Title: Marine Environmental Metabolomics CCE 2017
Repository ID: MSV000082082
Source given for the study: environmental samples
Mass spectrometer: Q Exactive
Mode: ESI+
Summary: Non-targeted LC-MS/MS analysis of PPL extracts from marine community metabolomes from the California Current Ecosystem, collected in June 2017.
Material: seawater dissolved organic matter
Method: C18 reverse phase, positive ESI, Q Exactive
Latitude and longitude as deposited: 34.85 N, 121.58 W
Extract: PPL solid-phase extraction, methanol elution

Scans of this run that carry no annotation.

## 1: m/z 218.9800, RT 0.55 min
mz:218.9839 int:1.00
mz:190.9888 int:0.21
mz:200.9730 int:0.10
mz:162.9939 int:0.04
mz:134.9989 int:0.04
mz:153.0095 int:0.02
mz:172.9780 int:0.02

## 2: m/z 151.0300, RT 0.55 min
mz:128.0188 int:1.00
mz:100.0241 int:0.63
mz:110.0084 int:0.57
mz:82.0137 int:0.39
mz:105.0030 int:0.31
mz:86.9925 int:0.22

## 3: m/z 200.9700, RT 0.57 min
mz:128.0193 int:1.00
mz:186.9845 int:0.53
mz:130.0168 int:0.45
mz:190.9888 int:0.41
mz:129.0204 int:0.25
mz:100.0244 int:0.19
mz:146.0299 int:0.18
mz:197.9921 int:0.14
mz:105.0034 int:0.13
mz:134.9989 int:0.11

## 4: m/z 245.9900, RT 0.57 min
mz:182.9957 int:1.00
mz:222.9791 int:0.69
mz:128.0193 int:0.33
mz:173.9902 int:0.23
mz:199.9888 int:0.21
mz:181.9783 int:0.18
mz:171.9881 int:0.12
mz:194.9837 int:0.11
mz:218.9840 int:0.11
mz:214.9559 int:0.11

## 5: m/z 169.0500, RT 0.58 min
mz:128.0192 int:1.00
mz:146.0298 int:0.28
mz:100.0243 int:0.20
mz:118.0349 int:0.12
mz:110.0087 int:0.10
mz:105.0033 int:0.09
mz:86.9927 int:0.04
mz:82.0139 int:0.04

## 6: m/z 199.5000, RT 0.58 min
mz:128.0193 int:1.00
mz:185.9856 int:0.19
mz:146.0299 int:0.18
mz:100.0244 int:0.16
mz:196.9930 int:0.14
mz:105.0034 int:0.11
mz:110.0087 int:0.09
mz:173.9772 int:0.07
mz:86.9928 int:0.06
mz:118.0350 int:0.05

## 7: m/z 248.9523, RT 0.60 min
mz:202.9207 int:1.00
mz:220.9315 int:0.90
mz:225.9369 int:0.90
mz:128.0193 int:0.44
mz:243.9472 int:0.30
mz:130.0168 int:0.26
mz:96.9219 int:0.15
mz:82.9451 int:0.11
mz:146.0305 int:0.08
mz:238.9413 int:0.06

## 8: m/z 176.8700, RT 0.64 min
mz:80.9481 int:1.00
mz:82.9451 int:0.41
mz:154.0118 int:0.17
mz:136.0012 int:0.15

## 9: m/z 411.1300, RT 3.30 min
mz:347.1146 int:1.00
mz:329.1030 int:0.98
mz:393.1174 int:0.89
mz:375.1037 int:0.80
mz:301.1071 int:0.74
mz:393.1703 int:0.64
mz:365.1237 int:0.64
mz:273.1121 int:0.57
mz:255.1021 int:0.51
mz:319.1192 int:0.48

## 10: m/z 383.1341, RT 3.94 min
mz:319.1178 int:1.00
mz:365.1209 int:0.95
mz:273.1121 int:0.83
mz:347.1115 int:0.78
mz:301.1072 int:0.74
mz:231.1020 int:0.56
mz:255.1012 int:0.52
mz:259.0963 int:0.49
mz:347.1493 int:0.48
mz:291.1224 int:0.47

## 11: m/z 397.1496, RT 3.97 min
mz:333.1342 int:1.00
mz:315.1224 int:0.99
mz:379.1420 int:0.93
mz:361.1291 int:0.93
mz:397.1523 int:0.76
mz:287.1278 int:0.73
mz:269.1173 int:0.70
mz:343.1181 int:0.58
mz:227.1073 int:0.57
mz:273.1124 int:0.57

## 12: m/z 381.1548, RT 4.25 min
mz:345.1349 int:1.00
mz:317.1388 int:0.96
mz:363.1450 int:0.88
mz:381.1579 int:0.80
mz:299.1277 int:0.79
mz:271.1328 int:0.64
mz:317.1018 int:0.62
mz:257.1172 int:0.58
mz:335.1153 int:0.49
mz:335.1456 int:0.49

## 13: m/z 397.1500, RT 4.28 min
mz:361.1286 int:1.00
mz:333.1331 int:0.98
mz:315.1217 int:0.94
mz:379.1410 int:0.88
mz:287.1275 int:0.85
mz:397.1442 int:0.56
mz:297.1116 int:0.56
mz:351.1443 int:0.55
mz:269.1168 int:0.55
mz:273.1117 int:0.53

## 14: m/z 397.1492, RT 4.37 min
mz:333.1331 int:1.00
mz:379.1404 int:0.88
mz:315.1222 int:0.88
mz:287.1276 int:0.72
mz:361.1268 int:0.64
mz:269.1174 int:0.55
mz:397.1435 int:0.54
mz:343.1184 int:0.47
mz:273.1120 int:0.45
mz:315.1587 int:0.45

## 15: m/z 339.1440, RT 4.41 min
mz:321.1353 int:1.00
mz:275.1283 int:0.95
mz:303.1228 int:0.94
mz:321.1037 int:0.85
mz:229.1218 int:0.73
mz:215.1068 int:0.73
mz:339.1477 int:0.73
mz:257.1176 int:0.69
mz:233.1161 int:0.63
mz:293.1366 int:0.60

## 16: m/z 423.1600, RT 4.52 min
mz:359.1507 int:1.00
mz:341.1386 int:0.73
mz:405.1614 int:0.71
mz:313.1433 int:0.70
mz:387.1455 int:0.50
mz:295.1323 int:0.48
mz:345.1330 int:0.41
mz:405.1164 int:0.39
mz:285.1122 int:0.38
mz:299.1280 int:0.37

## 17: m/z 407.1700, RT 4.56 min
mz:407.1757 int:1.00
mz:389.1675 int:0.72
mz:389.1164 int:0.59
mz:343.1173 int:0.47
mz:371.1529 int:0.46
mz:343.1566 int:0.45
mz:325.1438 int:0.40
mz:361.1680 int:0.37
mz:361.1263 int:0.36
mz:297.1482 int:0.35

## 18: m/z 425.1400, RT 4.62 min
mz:361.1281 int:1.00
mz:425.1349 int:0.88
mz:343.1541 int:0.72
mz:389.1658 int:0.70
mz:315.1223 int:0.69
mz:407.1341 int:0.65
mz:343.1193 int:0.62
mz:325.1437 int:0.60
mz:371.1498 int:0.58
mz:361.1666 int:0.58

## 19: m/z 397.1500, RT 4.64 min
mz:333.1334 int:1.00
mz:315.1219 int:0.94
mz:361.1281 int:0.87
mz:379.1351 int:0.74
mz:287.1276 int:0.70
mz:315.1584 int:0.63
mz:227.1075 int:0.60
mz:269.1173 int:0.56
mz:351.1431 int:0.51
mz:273.1118 int:0.50

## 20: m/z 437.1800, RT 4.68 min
mz:437.1858 int:1.00
mz:373.1685 int:0.88
mz:401.1648 int:0.82
mz:355.1549 int:0.77
mz:419.1340 int:0.73
mz:419.1826 int:0.66
mz:373.1226 int:0.54
mz:337.1431 int:0.50
mz:327.1570 int:0.49
mz:401.1212 int:0.49

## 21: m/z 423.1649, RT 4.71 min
mz:423.1693 int:1.00
mz:359.1499 int:0.99
mz:405.1556 int:0.83
mz:341.1393 int:0.82
mz:387.1426 int:0.63
mz:377.1620 int:0.51
mz:295.1319 int:0.49
mz:299.1273 int:0.47
mz:313.1434 int:0.40
mz:369.1335 int:0.39

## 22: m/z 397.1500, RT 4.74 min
mz:333.1336 int:1.00
mz:379.1360 int:0.86
mz:361.1284 int:0.85
mz:315.1226 int:0.78
mz:287.1276 int:0.77
mz:351.1451 int:0.54
mz:273.1125 int:0.47
mz:229.1223 int:0.47
mz:227.1073 int:0.45
mz:269.1177 int:0.45

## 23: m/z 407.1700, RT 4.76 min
mz:389.1659 int:1.00
mz:343.1547 int:0.89
mz:325.1438 int:0.74
mz:371.1501 int:0.66
mz:343.1212 int:0.65
mz:389.1239 int:0.55
mz:269.1176 int:0.52
mz:361.1278 int:0.49
mz:361.1652 int:0.48
mz:297.1482 int:0.47

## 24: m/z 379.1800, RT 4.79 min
mz:379.1812 int:1.00
mz:315.1227 int:0.83
mz:361.1248 int:0.75
mz:343.1549 int:0.67
mz:333.1337 int:0.64
mz:343.1182 int:0.55
mz:361.1730 int:0.53
mz:315.1594 int:0.52
mz:241.1225 int:0.52
mz:287.1278 int:0.52

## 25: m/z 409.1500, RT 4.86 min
mz:391.1343 int:1.00
mz:345.1340 int:0.90
mz:373.1261 int:0.82
mz:327.1226 int:0.68
mz:299.1278 int:0.56
mz:345.1712 int:0.55
mz:363.1447 int:0.53
mz:327.1595 int:0.52
mz:317.1374 int:0.52
mz:257.1168 int:0.48

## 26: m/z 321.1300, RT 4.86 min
mz:303.1246 int:1.00
mz:275.1284 int:0.92
mz:257.1168 int:0.83
mz:303.1621 int:0.74
mz:229.1220 int:0.73
mz:171.1167 int:0.61
mz:187.1117 int:0.61
mz:257.1530 int:0.53
mz:285.1487 int:0.53
mz:211.1127 int:0.52

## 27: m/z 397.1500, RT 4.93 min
mz:379.1360 int:1.00
mz:333.1332 int:0.95
mz:315.1224 int:0.95
mz:361.1272 int:0.74
mz:287.1276 int:0.73
mz:351.1431 int:0.70
mz:315.1589 int:0.63
mz:361.1666 int:0.53
mz:273.1124 int:0.52
mz:171.1165 int:0.48

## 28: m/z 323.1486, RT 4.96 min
mz:323.1526 int:1.00
mz:291.1339 int:0.73
mz:259.1325 int:0.72
mz:305.1395 int:0.63
mz:217.1221 int:0.50
mz:287.1279 int:0.49
mz:277.1440 int:0.39
mz:231.1377 int:0.39
mz:171.1172 int:0.35
mz:175.1124 int:0.35

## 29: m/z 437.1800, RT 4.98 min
mz:373.1693 int:1.00
mz:419.1789 int:0.96
mz:355.1549 int:0.93
mz:401.1638 int:0.76
mz:419.1323 int:0.65
mz:373.1226 int:0.60
mz:327.1274 int:0.60
mz:327.1547 int:0.58
mz:309.1478 int:0.52
mz:345.1339 int:0.48

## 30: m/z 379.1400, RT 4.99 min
mz:379.1382 int:1.00
mz:361.1665 int:0.52
mz:361.1282 int:0.50
mz:315.1224 int:0.49
mz:315.1590 int:0.44
mz:287.1278 int:0.44
mz:297.1483 int:0.41
mz:343.1552 int:0.39
mz:333.1331 int:0.38
mz:227.1075 int:0.28
